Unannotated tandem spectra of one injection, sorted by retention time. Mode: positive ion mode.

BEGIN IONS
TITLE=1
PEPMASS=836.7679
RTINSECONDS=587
88.1137 327
523.4710 28
549.4865 51
551.5027 47
577.5176 156
605.5499 27
819.7056 19
836.7626 999
END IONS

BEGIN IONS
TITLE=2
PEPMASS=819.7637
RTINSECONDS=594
519.4398 318
520.4439 547
521.4556 561
522.4590 999
523.4713 386
524.4747 676
545.4558 508
546.4593 979
547.4718 260
548.4744 471
550.4906 165
573.4871 383
574.4905 893
575.5033 276
576.5055 432
601.5182 192
602.5224 604
802.6987 455
END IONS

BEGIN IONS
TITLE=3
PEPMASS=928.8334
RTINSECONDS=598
74.0992 20
88.1135 11
100.1129 8
101.1089 7
102.1289 149
817.5103 7
893.6279 7
893.8520 9
911.7333 18
928.8240 999
END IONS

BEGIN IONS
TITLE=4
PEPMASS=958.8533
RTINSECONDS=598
88.1131 85
599.5063 46
611.4953 48
875.6987 62
876.7113 999
END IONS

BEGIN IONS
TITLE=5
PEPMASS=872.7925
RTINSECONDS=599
261.2215 63
262.2253 52
571.4719 41
572.4769 127
573.4851 355
574.4916 710
575.4960 896
576.5066 667
577.5098 702
597.4881 161
598.4911 558
599.4954 742
600.5065 276
601.5111 340
602.5244 47
603.5226 80
837.7242 147
855.7342 999
END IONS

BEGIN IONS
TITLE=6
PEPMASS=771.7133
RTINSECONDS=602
467.4130 15
468.4124 19
469.4128 55
470.4206 31
495.4390 43
496.4449 146
497.4447 282
498.4475 218
523.4650 18
524.4764 67
525.4774 106
526.4777 103
551.4928 17
552.5013 45
553.5092 117
554.5123 125
582.5441 19
771.7146 999
END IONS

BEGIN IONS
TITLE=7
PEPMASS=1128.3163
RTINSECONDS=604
207.0321 7
221.0836 27
281.0515 32
295.1030 14
341.0184 20
355.0700 113
369.1199 7
415.0397 9
429.0877 122
503.1081 37
577.1196 8
651.1411 5
1111.2866 26
1111.3263 6
1128.3157 999
END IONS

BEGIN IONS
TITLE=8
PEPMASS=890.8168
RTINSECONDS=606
88.1136 379
575.4996 46
577.5181 175
603.5339 63
873.7482 40
890.8098 999
END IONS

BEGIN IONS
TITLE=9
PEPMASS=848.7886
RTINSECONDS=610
547.4700 114
548.4757 306
549.4812 430
550.4911 569
551.4952 704
552.5076 238
553.5096 238
573.4860 177
574.4910 603
575.4953 999
576.5065 419
577.5096 487
578.5232 59
579.5240 91
602.5208 220
603.5244 315
813.7209 95
831.7330 302
END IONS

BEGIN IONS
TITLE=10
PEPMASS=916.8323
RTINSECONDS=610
88.1135 191
603.5339 53
605.5484 242
617.5111 13
899.7689 46
916.8227 999
END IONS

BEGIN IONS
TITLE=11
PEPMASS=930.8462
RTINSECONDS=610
74.0987 48
75.1030 8
88.1139 16
102.1292 160
930.8390 999
END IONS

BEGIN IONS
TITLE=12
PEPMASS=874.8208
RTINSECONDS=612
261.2204 49
262.2248 42
263.2348 49
573.4858 134
574.4894 404
575.4960 705
576.5040 904
577.5074 999
578.5200 413
579.5229 445
599.5015 245
600.5044 815
601.5078 975
602.5209 156
603.5240 195
839.7364 133
857.7463 931
END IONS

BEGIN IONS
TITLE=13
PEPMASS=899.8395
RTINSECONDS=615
261.2216 64
339.2901 69
575.5032 171
576.5063 293
577.5184 80
578.5223 147
597.4877 102
598.4913 213
599.5023 547
600.5048 814
601.5175 564
602.5201 847
603.5344 347
604.5364 597
625.5184 175
626.5221 388
864.7524 158
882.7609 999
END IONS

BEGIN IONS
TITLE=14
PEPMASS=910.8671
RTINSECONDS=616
262.2527 85
287.2369 84
327.2902 59
563.5013 241
565.5229 73
577.5191 94
589.5186 999
591.5351 304
611.5021 181
612.6093 135
613.5199 211
623.5018 313
625.5175 122
630.6182 155
637.5181 112
828.7139 147
892.8470 677
893.7576 401
END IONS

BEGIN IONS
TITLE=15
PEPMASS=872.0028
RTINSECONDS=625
250.2512 250
252.2731 155
369.3604 140
572.5687 999
573.4799 146
574.4879 117
574.5881 379
575.4932 399
576.5043 175
591.5336 119
598.4877 134
598.5756 268
599.4805 119
599.5106 268
784.5523 154
784.5859 392
854.7220 285
855.7261 142
END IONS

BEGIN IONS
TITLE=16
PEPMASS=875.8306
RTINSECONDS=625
552.5068 41
573.4871 45
574.4907 89
575.5024 462
576.5048 686
577.5170 446
578.5202 999
580.5368 73
601.5177 476
602.5206 766
603.5357 52
604.5365 141
840.7519 49
858.7630 239
END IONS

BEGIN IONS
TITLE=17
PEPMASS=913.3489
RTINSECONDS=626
264.2694 50
591.5340 109
592.5347 121
607.8578 88
608.8582 645
609.8658 999
610.8719 819
611.8790 531
612.8842 318
613.8912 112
614.6190 44
615.6243 44
626.5226 45
894.8630 166
895.8607 364
896.7770 87
END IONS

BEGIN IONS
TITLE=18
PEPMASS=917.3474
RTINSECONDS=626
611.8771 67
612.8839 664
613.8898 999
614.8932 40
917.3431 957
END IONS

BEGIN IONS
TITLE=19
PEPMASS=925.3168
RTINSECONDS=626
313.2567 144
339.2898 101
577.5181 999
578.5217 825
579.5321 406
580.5377 415
603.5336 366
604.5377 355
606.5526 140
623.5028 239
624.5062 193
625.5218 320
626.5208 295
651.5336 293
652.5397 293
907.7707 114
908.7739 490
925.3162 353
END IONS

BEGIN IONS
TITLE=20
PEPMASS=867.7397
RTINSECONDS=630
59.0658 15
523.4530 33
551.4986 187
551.5241 46
552.5016 8
578.5255 26
579.5445 9
585.5247 17
593.5275 35
594.5275 35
611.4944 26
867.7353 999
END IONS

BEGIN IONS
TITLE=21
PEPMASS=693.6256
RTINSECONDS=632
369.3506 293
370.3535 849
371.3567 999
372.3598 405
676.5906 46
693.6221 659
END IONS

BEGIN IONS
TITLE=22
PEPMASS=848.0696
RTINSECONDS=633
523.4659 190
549.4802 465
551.4985 999
575.5045 684
575.5260 66
579.5305 200
602.5013 102
603.5029 102
760.5948 419
830.8228 279
END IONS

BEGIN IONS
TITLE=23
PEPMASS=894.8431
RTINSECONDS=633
59.0626 9
88.1127 197
551.4879 24
552.4907 54
577.5096 58
578.5188 33
578.5446 27
597.4866 12
807.5549 14
829.6638 15
834.7540 26
855.7344 59
855.7515 15
859.6935 45
859.7308 15
877.8544 45
894.8408 999
END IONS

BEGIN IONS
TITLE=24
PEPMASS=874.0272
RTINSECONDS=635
573.4855 381
574.4902 499
574.5856 435
574.6080 235
575.5059 999
576.4955 676
576.5168 902
576.5958 176
577.5175 608
599.4799 210
599.5022 190
600.4808 400
600.5150 210
601.5144 451
602.5200 180
786.5810 309
856.7464 866
856.8428 765
END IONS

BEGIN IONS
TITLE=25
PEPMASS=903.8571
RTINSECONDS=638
578.5218 62
601.5178 403
602.5210 677
603.5330 671
604.5355 999
605.5497 352
606.5518 610
629.5491 47
630.5526 109
886.7921 228
END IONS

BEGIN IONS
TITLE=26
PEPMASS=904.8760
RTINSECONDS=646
265.2529 47
577.5172 279
603.5311 728
605.5463 999
607.5521 109
631.5635 300
887.8041 134
END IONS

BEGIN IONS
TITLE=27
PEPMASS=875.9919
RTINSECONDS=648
574.4860 48
575.5026 443
576.5074 922
577.5158 459
578.5206 765
587.5374 43
601.5186 447
602.5206 999
602.6273 53
603.5240 116
604.5403 92
788.6039 109
840.7614 46
858.7556 294
858.8586 47
END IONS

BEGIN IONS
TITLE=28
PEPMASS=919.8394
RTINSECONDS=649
59.0631 14
576.5068 14
591.5171 17
591.5399 25
592.5347 76
603.5333 35
604.5419 59
606.5547 13
618.5530 32
619.5651 114
620.5654 219
622.5847 16
631.5646 45
632.5614 66
646.5737 23
902.8149 20
909.7870 23
919.8478 999
END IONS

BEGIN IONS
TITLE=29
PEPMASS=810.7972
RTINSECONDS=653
184.0726 135
370.3519 49
537.5226 999
551.5041 114
565.5525 75
750.5742 142
793.7602 122
810.7896 305
END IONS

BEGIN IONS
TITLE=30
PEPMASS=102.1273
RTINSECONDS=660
58.0689 449
60.0485 351
60.0847 204
72.0835 85
74.0990 322
102.1293 999
END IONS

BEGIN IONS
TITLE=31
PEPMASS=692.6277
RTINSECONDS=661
369.3503 999
370.3530 155
371.3578 136
END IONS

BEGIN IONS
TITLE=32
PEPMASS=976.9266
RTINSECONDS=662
88.1131 107
100.1147 6
973.7647 5
976.9178 999
END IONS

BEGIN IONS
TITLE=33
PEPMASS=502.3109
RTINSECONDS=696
88.1133 362
89.1208 15
102.1287 26
190.1226 17
291.2233 18
320.8716 18
369.3487 20
401.3314 16
442.2922 26
467.3010 22
467.3345 31
467.4167 62
485.2549 45
485.3445 75
502.3149 999
END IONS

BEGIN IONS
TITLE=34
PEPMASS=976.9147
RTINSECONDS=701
549.4881 9
551.5073 10
563.5029 11
577.5176 113
591.5358 21
605.5510 44
675.6298 64
677.6462 180
689.6422 18
703.6622 157
705.6733 14
731.6826 10
976.9216 999
END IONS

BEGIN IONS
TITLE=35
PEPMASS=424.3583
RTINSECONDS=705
88.1137 49
89.0599 102
133.0849 171
177.1116 43
195.1225 45
239.1480 999
407.3339 352
424.3638 940
END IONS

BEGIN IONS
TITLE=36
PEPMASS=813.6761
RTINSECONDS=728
184.0731 259
813.6814 999
END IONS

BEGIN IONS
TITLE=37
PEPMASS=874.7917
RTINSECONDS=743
575.5002 247
577.5155 217
601.5152 246
603.5330 26
787.6011 34
857.7524 38
874.7811 999
END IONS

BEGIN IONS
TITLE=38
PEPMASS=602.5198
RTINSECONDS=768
88.1126 999
416.2546 114
417.2579 163
537.2534 51
585.4579 56
END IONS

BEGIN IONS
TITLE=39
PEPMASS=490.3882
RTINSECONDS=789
83.0869 37
88.1133 61
100.1130 562
102.1271 38
149.0224 24
347.2277 29
403.2604 25
430.1131 33
455.3401 67
473.2955 74
473.3670 41
490.3877 999
END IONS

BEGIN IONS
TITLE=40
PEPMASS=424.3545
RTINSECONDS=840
89.0606 118
133.0856 186
177.1120 53
239.1483 999
407.3354 419
END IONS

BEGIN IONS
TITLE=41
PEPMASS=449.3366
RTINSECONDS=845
59.0635 413
88.1138 19
366.2067 26
449.3393 999
END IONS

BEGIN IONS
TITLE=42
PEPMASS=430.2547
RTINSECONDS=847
88.1132 867
102.1277 322
384.3331 100
395.2892 57
413.3007 137
413.3407 59
430.2575 999
END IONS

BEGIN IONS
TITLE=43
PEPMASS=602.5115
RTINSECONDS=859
88.1133 331
133.0881 14
416.2622 21
417.2559 28
602.5094 999
END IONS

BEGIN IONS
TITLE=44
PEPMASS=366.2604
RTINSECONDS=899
88.1134 704
201.0461 99
223.1078 40
279.0934 999
331.2526 71
366.2637 293
END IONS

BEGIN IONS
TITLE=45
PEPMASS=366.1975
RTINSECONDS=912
88.1132 647
201.0460 87
279.0928 999
331.2546 64
366.1981 338
END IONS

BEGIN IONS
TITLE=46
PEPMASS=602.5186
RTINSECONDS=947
88.1134 352
415.2528 17
416.2537 24
417.2545 34
602.5103 999
END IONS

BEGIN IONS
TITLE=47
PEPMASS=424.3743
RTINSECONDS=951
89.0608 121
133.0858 191
177.1109 55
239.1486 999
407.3364 416
END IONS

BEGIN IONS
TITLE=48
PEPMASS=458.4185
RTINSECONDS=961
88.1133 997
102.1285 54
132.1400 76
398.2891 100
441.2251 45
441.2771 139
441.3230 89
441.3882 45
458.4184 999
END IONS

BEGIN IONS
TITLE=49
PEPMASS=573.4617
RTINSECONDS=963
59.0640 178
59.0879 9
88.1124 14
102.1296 9
455.2366 24
490.3097 21
511.8151 17
513.1898 30
513.2473 13
513.8374 17
515.1885 17
538.3553 17
538.4011 17
538.4922 26
555.3594 9
556.3776 9
556.4975 9
573.4634 999
END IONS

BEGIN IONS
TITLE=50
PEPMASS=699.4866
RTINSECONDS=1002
429.2328 12
579.5318 169
601.5151 222
699.4921 999
END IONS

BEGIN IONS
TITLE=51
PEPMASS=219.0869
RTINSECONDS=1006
54.9887 48
98.9763 999
158.9963 316
159.0326 253
203.1420 65
END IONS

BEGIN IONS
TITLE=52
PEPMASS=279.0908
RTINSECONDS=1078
88.1136 45
98.9763 122
121.0274 22
136.9209 40
149.0231 391
158.9955 136
159.0329 37
171.0364 18
173.0516 39
177.9480 24
201.0460 424
205.0861 53
219.0186 31
219.0546 32
279.0935 999
END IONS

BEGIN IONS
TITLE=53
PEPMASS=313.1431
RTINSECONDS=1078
91.0553 848
121.0272 50
149.0230 999
205.0855 311
239.0738 43
296.2254 45
313.1450 644
END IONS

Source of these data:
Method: positive mode
Run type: pooled QC
Data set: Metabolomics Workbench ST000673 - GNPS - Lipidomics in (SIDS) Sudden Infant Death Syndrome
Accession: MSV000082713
